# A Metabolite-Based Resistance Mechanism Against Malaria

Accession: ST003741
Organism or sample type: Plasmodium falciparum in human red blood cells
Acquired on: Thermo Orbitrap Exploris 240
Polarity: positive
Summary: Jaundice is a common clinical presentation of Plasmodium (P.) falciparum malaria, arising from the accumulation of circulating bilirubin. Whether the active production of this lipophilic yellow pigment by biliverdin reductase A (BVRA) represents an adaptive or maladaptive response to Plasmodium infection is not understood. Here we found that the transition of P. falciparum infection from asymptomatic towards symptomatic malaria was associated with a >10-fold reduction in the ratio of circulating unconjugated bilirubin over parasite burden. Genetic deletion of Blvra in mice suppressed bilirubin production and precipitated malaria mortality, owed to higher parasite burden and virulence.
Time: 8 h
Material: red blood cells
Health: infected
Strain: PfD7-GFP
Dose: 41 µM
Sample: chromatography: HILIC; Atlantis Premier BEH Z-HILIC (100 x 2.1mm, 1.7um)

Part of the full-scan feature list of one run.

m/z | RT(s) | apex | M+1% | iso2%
198.117 | 593 | 1.2e5 | - | -
312.191 | 593 | 9.5e4 | 21 | -
130.159 | 594 | 4.1e5 | - | -
76.039 | 594 | 3.2e5 | - | -
139.123 | 594 | 2.9e5 | 10 | -
72.081 | 594 | 2.6e5 | - | -
162.112 | 594 | 1.1e5 | - | -
116.107 | 594 | 9.8e4 | - | -
257.172 | 594 | 5.4e4 | - | -
118.086 | 595 | 4.9e5 | - | -
247.108 | 595 | 4.5e5 | 8 | 5
113.107 | 595 | 4.4e5 | - | -
115.123 | 595 | 3.9e5 | - | -
146.165 | 595 | 3.4e5 | - | -
154.134 | 595 | 3.3e5 | 8 | -
203.223 | 595 | 2.1e5 | 13 | -
102.127 | 595 | 1.9e5 | - | -
199.120 | 595 | 1.8e5 | - | -
79.021 | 595 | 6.9e4 | - | -
147.072 | 596 | 1.5e5 | - | -
472.239 | 596 | 8.2e4 | - | -
233.078 | 596 | 5.5e4 | - | -
241.154 | 596 | 5.4e4 | - | -
148.073 | 598 | 1.8e5 | - | -
95.060 | 598 | 1.3e5 | - | -
300.084 | 598 | 7.5e4 | - | -
371.046 | 599 | 1.5e5 | - | -
349.065 | 599 | 1.1e5 | - | -
331.092 | 599 | 1.1e5 | - | -
234.121 | 599 | 1.1e5 | - | -
505.159 | 599 | 8.2e4 | 18 | -
262.128 | 599 | 6.7e4 | - | -
419.713 | 599 | 6.2e4 | - | -
530.081 | 599 | 5.3e4 | - | -
350.062 | 600 | 1.8e5 | 11 | -
372.044 | 600 | 1.6e5 | - | -
245.993 | 600 | 1.0e5 | - | -
187.086 | 600 | 9.9e4 | - | -
293.084 | 600 | 8.4e4 | - | -
540.095 | 600 | 7.1e4 | - | -
